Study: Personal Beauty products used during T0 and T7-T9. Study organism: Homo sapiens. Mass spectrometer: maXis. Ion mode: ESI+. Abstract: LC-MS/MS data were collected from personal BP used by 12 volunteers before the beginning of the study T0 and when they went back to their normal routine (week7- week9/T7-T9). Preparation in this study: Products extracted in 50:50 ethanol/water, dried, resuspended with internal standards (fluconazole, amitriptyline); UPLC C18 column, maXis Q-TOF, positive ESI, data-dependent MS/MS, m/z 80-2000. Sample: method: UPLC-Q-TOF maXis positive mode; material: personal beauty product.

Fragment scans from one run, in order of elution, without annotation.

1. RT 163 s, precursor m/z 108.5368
98.512:999
87.001:440
97.515:315
90.951:228
98.746:114
98.539:65

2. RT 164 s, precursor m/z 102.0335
79.017:999
88.022:974
97.030:856
84.963:273
85.026:239
102.033:231
90.124:151
80.890:25

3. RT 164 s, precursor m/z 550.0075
526.988:999
495.151:488
527.988:472
525.994:465
508.990:434
236.958:418
349.190:403
135.083:372
229.921:372
500.015:364
527.508:356
321.924:349
115.958:341
151.979:341
546.953:341
319.194:325
346.980:325
529.163:325
211.927:302
365.799:294
324.934:279
288.920:263
411.960:256
366.005:217
496.873:201
509.973:170
443.054:139
518.996:116

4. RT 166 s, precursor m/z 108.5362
87.002:999
97.025:999
96.012:970
98.011:602

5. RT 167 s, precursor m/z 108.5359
98.001:999
77.999:863
98.017:801
89.958:617

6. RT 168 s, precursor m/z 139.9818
139.983:999
82.027:461
79.017:397
121.026:386
98.952:345
98.985:310
75.077:140
81.986:123
77.060:70

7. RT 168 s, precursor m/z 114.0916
114.090:999
91.542:467
94.045:266

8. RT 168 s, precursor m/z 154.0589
127.035:999
154.059:687
106.993:585
132.021:570
141.016:382
112.970:359
129.052:336
141.054:312

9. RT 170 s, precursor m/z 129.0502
98.513:999
97.517:728
96.513:400
106.517:367
110.019:316
129.048:258
106.031:187
106.560:116

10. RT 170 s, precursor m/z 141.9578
111.039:999
82.025:980
113.063:980
114.050:862
101.069:744
127.968:705

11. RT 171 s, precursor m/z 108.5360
96.011:999
95.013:844
97.027:830
87.004:718
105.953:492
97.074:310
98.973:155

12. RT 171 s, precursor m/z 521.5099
507.493:999
238.070:531
498.997:500
331.221:460
508.004:444
376.997:436
505.301:436
510.017:436
227.084:428
459.294:365
343.187:357
459.127:349
263.013:341
375.205:333
503.303:333
377.051:325
377.268:317
504.318:317
336.915:293
327.239:285
337.813:278
281.057:262
503.970:262
461.144:254
351.043:198
500.024:159
501.826:135
507.542:119

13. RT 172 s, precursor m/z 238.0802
238.078:999
80.944:363
175.039:346
127.033:318
181.087:268
179.009:223
177.949:201

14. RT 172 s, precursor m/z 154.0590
154.058:999
98.022:397
151.029:378
85.064:360
137.134:341
114.088:327
125.059:294
141.054:290
95.934:261
79.017:257
113.963:173

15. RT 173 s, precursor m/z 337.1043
337.103:999
231.095:371
125.030:335
164.985:335
168.074:335
105.032:317
319.275:293
270.094:281
201.083:269
186.998:257
203.070:257
335.260:257
313.093:227
166.983:215
315.204:191
235.955:185
313.174:126
181.998:90

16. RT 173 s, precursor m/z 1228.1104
307.111:999
921.997:707
546.831:415
220.068:409
930.232:380
1122.094:345
277.145:315
684.816:315
862.207:310
984.968:298
677.945:286
1008.841:286
836.547:269
239.077:257
607.229:251
803.728:251
945.005:251
929.007:245
223.090:234
238.089:234
923.544:234
809.294:216
516.923:210
308.127:205
699.780:205
916.392:205
1068.815:205
1125.913:205

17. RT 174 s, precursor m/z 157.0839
157.087:999
111.110:266
139.112:211
126.057:183
148.008:72

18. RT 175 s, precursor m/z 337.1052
337.104:999
212.993:214
221.129:205
319.272:187
265.961:169
240.065:162
234.928:160
261.914:160
315.910:153
194.949:147
319.023:147
215.067:144
335.227:129
311.231:114
235.019:111
257.111:108
280.185:87
290.927:81
151.115:66
299.033:54

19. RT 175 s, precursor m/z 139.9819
82.028:999
98.954:500
122.019:477
116.973:469
129.043:462
121.031:394
139.982:310

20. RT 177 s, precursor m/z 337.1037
337.102:999
278.995:395
335.093:295
109.105:276
262.835:262
131.000:252
252.955:252
287.051:243
255.211:238
173.077:224
319.258:224
227.132:209
255.929:209
187.113:205
279.018:205
293.197:195
249.028:190
294.912:190
291.124:185
271.125:171
251.017:147
202.957:138
254.003:138
297.248:133
319.283:133

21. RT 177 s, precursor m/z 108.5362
98.511:999
97.513:370
91.713:249
98.989:214
106.105:190
97.617:170
100.269:156
97.564:112

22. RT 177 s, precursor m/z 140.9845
80.950:999
123.077:687
95.085:486
118.964:477
98.956:312
122.969:92

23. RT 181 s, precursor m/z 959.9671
959.964:999
473.340:279
321.132:242
941.495:223
677.091:195
713.011:195
519.457:190
574.960:186
711.000:186
825.973:186
326.973:181
812.550:181
568.723:167
129.052:158
476.845:144
886.834:144
789.990:139
910.378:121
604.890:107
752.092:93
937.570:74
946.748:74
949.637:51
957.071:51
564.328:28
639.755:28

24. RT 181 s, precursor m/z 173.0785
173.079:999
150.011:433
131.998:367
151.071:367
82.076:343
110.048:307
83.083:295
131.971:259
131.932:247
131.916:205
168.030:144

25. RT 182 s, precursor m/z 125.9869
107.024:999
108.989:701

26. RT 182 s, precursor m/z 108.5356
98.512:999
90.383:191
102.840:105
87.240:39
98.614:39
81.315:23

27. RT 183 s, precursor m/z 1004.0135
943.997:999
592.506:453
540.551:346
944.114:326
157.082:320
682.202:313
633.856:293
944.991:286
895.802:273
570.911:266
567.042:246
815.897:226
842.042:206
762.174:200
925.853:200
657.032:186
851.599:166
705.715:160
688.744:153
649.132:146
686.216:93
570.978:87
418.734:40
680.609:40

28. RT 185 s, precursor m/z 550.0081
526.991:999
532.003:430
433.938:424
519.021:393
527.974:383
152.983:352
510.876:326
526.523:305
527.486:300
531.490:300
166.934:280
510.521:280
228.912:274
115.957:264
432.486:264
545.954:264
308.963:233
323.070:233
247.938:228
451.994:228
453.946:228
404.478:223
518.154:223
379.035:217
390.880:202
395.951:197
410.835:181
496.142:166

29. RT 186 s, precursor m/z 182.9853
141.960:999
160.971:916
159.969:651
125.985:545
125.057:492
175.078:454
140.964:447
167.006:439
97.983:424
131.041:416
177.978:356
160.993:340
131.978:333
157.144:288
144.818:272
97.966:189
142.016:174
142.897:151
161.966:136
143.987:114

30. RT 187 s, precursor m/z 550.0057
526.996:999
527.034:268
431.931:246
527.490:235
186.035:227
330.972:227
533.516:224
161.000:220
538.523:220
225.016:216
511.217:216
531.511:209
134.972:201
489.153:183
526.007:183
367.436:179
247.934:175
515.505:175
365.142:171
527.988:171
540.500:157
467.308:149
522.984:149
518.996:145
543.299:145
436.870:142
115.958:138
151.981:138

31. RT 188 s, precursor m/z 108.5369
98.015:999
87.004:670
100.092:215
99.110:126

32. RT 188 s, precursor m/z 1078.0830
157.081:999
158.087:360
457.931:215
785.215:191
154.100:180
615.250:176
886.562:155
582.757:141
790.002:134
894.000:134
757.461:131
541.230:127
918.910:124
922.040:124
937.857:120
911.093:113
1029.027:109
895.576:106
944.975:106
733.503:102
912.083:102
940.891:88
722.630:85
664.426:81
710.529:81
897.796:78
896.599:60
943.998:60

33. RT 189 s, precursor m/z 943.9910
943.999:999
337.119:548
385.330:418
940.983:366
491.829:327
442.895:320
445.078:307
470.071:307
571.895:307
783.016:294
492.884:287
826.904:268
940.788:261
381.077:248
158.964:229
229.081:229
691.789:229
922.004:229
677.754:215
704.685:209
927.620:209
580.566:202
796.817:196
902.024:189
496.824:157
899.650:137
930.948:124
921.745:118

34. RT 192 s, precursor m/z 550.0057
531.518:999
540.513:876
526.990:762
526.007:719
395.472:561
409.828:561
170.926:526
519.007:526
285.047:517
380.227:517
216.896:508
545.958:508
133.970:500
115.959:482
159.009:482
185.951:482
229.951:464
337.101:464
528.490:447
216.960:438
528.970:438
205.973:430
430.920:421
166.939:412
269.837:403
503.123:403
525.943:403
237.942:394

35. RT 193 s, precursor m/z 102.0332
88.023:999
79.017:471
97.025:213

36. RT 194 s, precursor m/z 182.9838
159.969:999
141.956:542
166.960:464
97.967:385
149.006:366
156.139:366
165.087:366
113.967:359
160.968:359
76.910:307
163.093:294
144.912:287
153.069:281
144.171:163
141.884:137

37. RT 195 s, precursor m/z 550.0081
526.991:999
321.930:744
520.009:531
519.308:496
225.054:482
330.957:468
395.480:468
519.014:453
115.963:404
531.520:376
490.239:354
294.035:340
133.974:326
531.690:326
531.997:312
341.234:305
454.941:305
390.444:298
411.109:290
450.914:283
445.980:276
240.999:262
522.793:262
451.944:255
234.078:248
527.493:234
220.851:227
535.671:220

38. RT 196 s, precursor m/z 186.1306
163.116:999
186.131:363
125.986:281
174.015:262
145.106:210
77.003:198
127.093:195
153.054:187
172.959:187
110.953:157
128.942:127
165.064:127
143.999:52
161.998:49

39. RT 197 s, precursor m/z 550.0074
526.995:999
451.479:603
540.518:603
536.988:550
433.962:476
412.134:449
305.027:436
168.985:422
519.009:402
334.031:375
451.953:369
115.963:355
523.998:355
525.364:349
380.061:342
527.491:342
519.507:329
397.055:315
480.473:315
502.873:315
531.501:315
209.949:302
545.986:302
263.077:295
300.940:295
353.031:295
492.098:295
241.074:288

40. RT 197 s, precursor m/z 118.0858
118.087:999
80.360:248

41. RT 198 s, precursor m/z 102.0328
88.023:999
97.029:596
79.019:542
89.033:234
84.958:200

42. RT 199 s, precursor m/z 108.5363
87.002:999
98.014:818
99.015:348

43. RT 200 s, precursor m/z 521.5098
498.998:999
404.121:679
442.473:602
302.985:589
498.478:577
481.275:563
507.493:563
229.084:525
497.041:474
211.915:461
312.871:435
314.879:397
406.178:384
438.900:359
327.998:269
507.690:243
261.802:230
507.560:230
273.253:218
507.883:179
246.050:102

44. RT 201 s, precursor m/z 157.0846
157.082:999
113.036:548
139.110:491
139.963:290

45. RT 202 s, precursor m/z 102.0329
97.027:999
79.017:932
88.021:904
99.891:540

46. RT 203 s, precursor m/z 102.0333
88.022:999
100.034:259
84.956:224
97.029:220
79.015:204
82.022:193

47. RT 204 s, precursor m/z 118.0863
118.086:999

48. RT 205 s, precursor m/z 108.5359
98.512:999
97.513:358
98.578:214
98.843:167
98.719:150
99.758:104

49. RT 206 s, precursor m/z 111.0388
88.023:999
96.004:345
79.029:330
97.025:303
87.011:246

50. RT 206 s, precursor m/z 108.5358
98.511:999
108.539:314
97.514:289
103.522:271
87.008:267
96.008:220
97.671:108
90.887:103
98.723:82
97.472:69
97.724:39

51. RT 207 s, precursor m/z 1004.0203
943.982:999
1001.499:393
724.978:381
370.901:375
683.085:318
487.979:312
741.195:283
131.934:260
946.008:254
671.769:225
786.764:214
659.041:202
674.198:196
569.060:191
944.120:185
945.452:185
612.295:173
978.083:162
382.868:156
889.144:150
945.030:144
541.568:127
699.061:115
704.754:110
561.724:104
946.131:98
946.051:92
911.945:75
